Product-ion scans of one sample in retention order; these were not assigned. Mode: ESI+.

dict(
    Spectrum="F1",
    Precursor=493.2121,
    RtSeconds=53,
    mzs=[251.128, 313.119, 331.130, 337.028, 377.075, 385.204, 387.199, 393.087, 395.108, 397.207, 427.140, 427.235, 433.148, 449.151, 449.216, 449.260, 451.169, 484.182, 484.208, 484.304, 484.360, 493.212],
    intensities=[35, 6, 17, 24, 6, 16, 7, 64, 21, 9, 11, 51, 6, 72, 6, 8, 45, 8, 6, 100, 7, 72]
)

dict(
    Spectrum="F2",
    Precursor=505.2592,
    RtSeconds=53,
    mzs=[59.063, 251.130, 331.132, 337.025, 377.096, 385.202, 387.193, 393.084, 395.107, 397.210, 423.161, 427.234, 433.156, 449.150, 451.166, 484.251, 484.308, 484.392, 493.216, 493.297, 493.358, 505.261],
    intensities=[8, 28, 28, 38, 15, 15, 12, 80, 29, 11, 17, 46, 11, 63, 75, 9, 100, 8, 83, 19, 9, 30]
)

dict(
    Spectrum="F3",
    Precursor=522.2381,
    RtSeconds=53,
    mzs=[260.991, 337.022, 393.085, 415.211, 449.148, 484.304, 501.284, 518.311, 522.237],
    intensities=[5, 9, 35, 8, 100, 4, 4, 4, 16]
)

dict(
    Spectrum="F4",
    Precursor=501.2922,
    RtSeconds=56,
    mzs=[59.063, 434.261, 478.320, 495.211, 498.208, 498.320, 501.297],
    intensities=[7, 6, 100, 62, 5, 5, 20]
)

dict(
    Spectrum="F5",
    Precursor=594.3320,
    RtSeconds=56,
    mzs=[88.113, 434.252, 478.318, 495.217, 498.326, 501.297, 594.334],
    intensities=[9, 4, 100, 55, 7, 35, 46]
)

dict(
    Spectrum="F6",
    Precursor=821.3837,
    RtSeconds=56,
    mzs=[407.184, 437.192, 453.167, 478.318, 479.241, 495.215, 501.299, 538.257, 594.332, 821.375],
    intensities=[44, 51, 12, 100, 6, 54, 24, 7, 76, 19]
)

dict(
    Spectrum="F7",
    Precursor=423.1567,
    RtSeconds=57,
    mzs=[350.100, 365.135, 381.110, 381.257, 406.163, 423.156],
    intensities=[3, 30, 41, 2, 5, 100]
)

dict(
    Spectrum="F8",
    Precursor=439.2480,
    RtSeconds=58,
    mzs=[119.085, 133.064, 261.112, 365.138, 381.110, 406.161, 423.156, 439.248],
    intensities=[29, 6, 11, 12, 18, 5, 100, 12]
)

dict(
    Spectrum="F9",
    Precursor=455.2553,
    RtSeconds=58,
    mzs=[59.063, 261.111, 365.136, 381.107, 423.156, 439.197, 455.254],
    intensities=[30, 5, 2, 3, 20, 31, 100]
)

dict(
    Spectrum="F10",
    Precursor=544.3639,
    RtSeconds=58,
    mzs=[88.113, 423.156, 439.200, 455.163, 455.252, 544.364],
    intensities=[25, 4, 6, 93, 100, 97]
)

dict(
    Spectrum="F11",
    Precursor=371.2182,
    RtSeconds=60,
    mzs=[59.063, 157.099, 175.015, 185.130, 256.263, 274.273, 315.134, 318.300],
    intensities=[47, 5, 4, 7, 26, 20, 7, 100]
)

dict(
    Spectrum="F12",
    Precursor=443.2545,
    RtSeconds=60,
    mzs=[59.062, 119.084, 147.117, 157.100, 175.014, 185.131, 221.151, 256.263, 268.262, 274.274, 300.289, 315.134, 318.300, 371.199, 371.310, 443.256],
    intensities=[49, 5, 5, 7, 9, 15, 4, 20, 7, 18, 6, 22, 100, 65, 4, 51]
)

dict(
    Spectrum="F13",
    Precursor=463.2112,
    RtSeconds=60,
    mzs=[59.063, 175.014, 185.132, 256.263, 264.127, 274.275, 315.134, 318.300, 365.138, 371.195, 371.244, 371.278, 371.300, 381.115, 422.178, 426.332, 428.334, 443.108, 443.143, 443.253, 443.338, 463.206],
    intensities=[40, 6, 11, 20, 5, 14, 20, 100, 12, 53, 10, 6, 5, 11, 10, 7, 4, 33, 11, 97, 24, 91]
)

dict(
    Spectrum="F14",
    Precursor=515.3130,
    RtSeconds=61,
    mzs=[59.063, 435.263, 479.240, 479.324, 515.311],
    intensities=[18, 4, 7, 89, 100]
)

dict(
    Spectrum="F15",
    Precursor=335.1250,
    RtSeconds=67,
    mzs=[59.060, 133.065, 133.100, 135.082, 149.098, 161.130, 177.045, 179.061, 189.127, 195.017, 195.055, 204.161, 219.109, 219.138, 219.175, 262.980, 263.128, 263.205, 263.232, 263.243, 293.174, 335.127],
    intensities=[1, 5, 2, 2, 2, 2, 3, 2, 10, 2, 2, 3, 3, 1, 19, 2, 12, 4, 2, 1, 2, 100]
)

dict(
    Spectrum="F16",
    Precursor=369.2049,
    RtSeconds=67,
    mzs=[119.087, 219.175, 227.045, 263.136, 283.107, 335.128, 335.208, 339.232],
    intensities=[6, 10, 6, 6, 5, 100, 4, 10]
)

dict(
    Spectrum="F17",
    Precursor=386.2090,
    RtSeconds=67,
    mzs=[57.073, 119.086, 133.063, 135.080, 157.099, 159.080, 173.134, 187.114, 201.126, 215.141, 219.136, 263.131, 283.108, 313.120, 335.128, 339.118, 339.201, 339.225, 369.195, 369.265, 369.303, 386.208],
    intensities=[6, 26, 14, 6, 8, 26, 20, 6, 13, 34, 28, 10, 10, 85, 100, 6, 6, 8, 47, 8, 10, 32]
)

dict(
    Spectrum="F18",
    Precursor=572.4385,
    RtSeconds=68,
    mzs=[184.073, 385.274, 526.295, 544.342, 572.434],
    intensities=[72, 83, 56, 100, 14]
)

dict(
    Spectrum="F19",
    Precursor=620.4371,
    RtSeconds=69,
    mzs=[385.276, 407.255, 526.292, 531.247, 544.343, 572.443, 590.323, 620.434],
    intensities=[14, 8, 10, 35, 16, 5, 100, 12]
)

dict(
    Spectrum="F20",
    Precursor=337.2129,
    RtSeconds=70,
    mzs=[59.063, 133.064, 149.023, 235.245, 245.226, 263.235, 279.160, 281.245, 299.260, 337.214],
    intensities=[100, 5, 61, 4, 8, 8, 5, 11, 40, 15]
)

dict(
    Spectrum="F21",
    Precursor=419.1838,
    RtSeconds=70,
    mzs=[149.021, 199.071, 263.238, 281.248, 299.164, 299.260, 317.110, 337.217, 399.251, 399.327, 399.351, 419.184],
    intensities=[5, 16, 5, 6, 30, 16, 5, 12, 100, 5, 5, 61]
)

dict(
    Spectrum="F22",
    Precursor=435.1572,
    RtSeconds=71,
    mzs=[199.072, 299.163, 299.259, 317.115, 337.208, 337.225, 399.201, 399.251, 399.329, 419.184, 419.288, 435.154],
    intensities=[10, 21, 12, 6, 4, 5, 10, 63, 8, 89, 4, 100]
)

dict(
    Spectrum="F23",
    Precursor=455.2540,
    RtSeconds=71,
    mzs=[59.062, 399.251, 419.183, 435.157, 448.343, 455.256],
    intensities=[21, 4, 8, 16, 100, 13]
)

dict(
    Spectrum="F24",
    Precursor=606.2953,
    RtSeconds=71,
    mzs=[162.957, 184.074, 399.256, 419.185, 435.161, 448.341, 455.171, 455.250, 472.340, 494.254, 494.327, 547.224, 606.295],
    intensities=[4, 10, 3, 5, 8, 41, 6, 14, 55, 5, 25, 21, 100]
)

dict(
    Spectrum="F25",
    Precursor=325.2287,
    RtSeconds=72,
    mzs=[59.063, 131.079, 133.060, 149.021, 150.026, 151.148, 163.145, 176.107, 205.085, 206.093, 212.238, 255.234, 265.218, 272.212, 272.259, 279.231, 280.167, 297.154, 297.198, 297.232, 297.245, 325.226],
    intensities=[13, 5, 5, 91, 91, 4, 4, 65, 8, 12, 50, 30, 5, 6, 72, 17, 19, 9, 13, 8, 16, 100]
)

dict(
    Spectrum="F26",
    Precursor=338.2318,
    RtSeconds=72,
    mzs=[59.062, 60.066, 60.084, 88.113, 149.023, 150.025, 152.060, 159.118, 176.107, 206.089, 212.236, 255.230, 272.212, 272.256, 297.239, 297.255, 310.228, 321.188, 325.226, 327.075, 327.244, 338.229],
    intensities=[82, 19, 23, 12, 14, 19, 10, 26, 51, 10, 21, 12, 11, 39, 11, 11, 12, 11, 100, 47, 20, 26]
)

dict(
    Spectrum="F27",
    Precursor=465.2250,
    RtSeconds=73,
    mzs=[133.064, 135.081, 159.113, 187.110, 239.154, 255.231, 272.258, 291.157, 325.230, 327.247, 338.186, 338.214, 351.096, 405.165, 407.162, 424.289, 424.344, 425.146, 425.219, 425.247, 425.343, 465.225],
    intensities=[45, 4, 7, 7, 7, 5, 5, 14, 28, 7, 5, 11, 5, 24, 4, 9, 100, 12, 5, 12, 37, 94]
)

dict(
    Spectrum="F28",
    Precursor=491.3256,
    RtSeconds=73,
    mzs=[104.108, 124.998, 133.065, 184.073, 291.158, 325.230, 327.082, 327.182, 338.214, 405.166, 408.164, 424.343, 425.155, 425.237, 425.346, 465.224, 465.285, 465.325, 491.323],
    intensities=[3, 3, 2, 20, 5, 4, 2, 2, 4, 19, 2, 36, 5, 9, 17, 48, 3, 2, 100]
)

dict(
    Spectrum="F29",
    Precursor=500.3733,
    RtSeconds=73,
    mzs=[184.073, 325.233, 405.165, 424.342, 425.345, 465.229, 465.316, 491.254, 491.322, 500.376],
    intensities=[22, 6, 12, 19, 6, 30, 5, 6, 100, 9]
)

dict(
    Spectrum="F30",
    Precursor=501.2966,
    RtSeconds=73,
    mzs=[59.063, 184.073, 405.174, 424.343, 425.334, 465.223, 465.345, 491.324, 501.297],
    intensities=[65, 17, 10, 20, 5, 30, 4, 100, 67]
)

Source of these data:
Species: Mus musculus
Time: 1 year old
Material: retinal tissue
Genotype: Abca1/Abcg1 double knockout, cone specific
Title: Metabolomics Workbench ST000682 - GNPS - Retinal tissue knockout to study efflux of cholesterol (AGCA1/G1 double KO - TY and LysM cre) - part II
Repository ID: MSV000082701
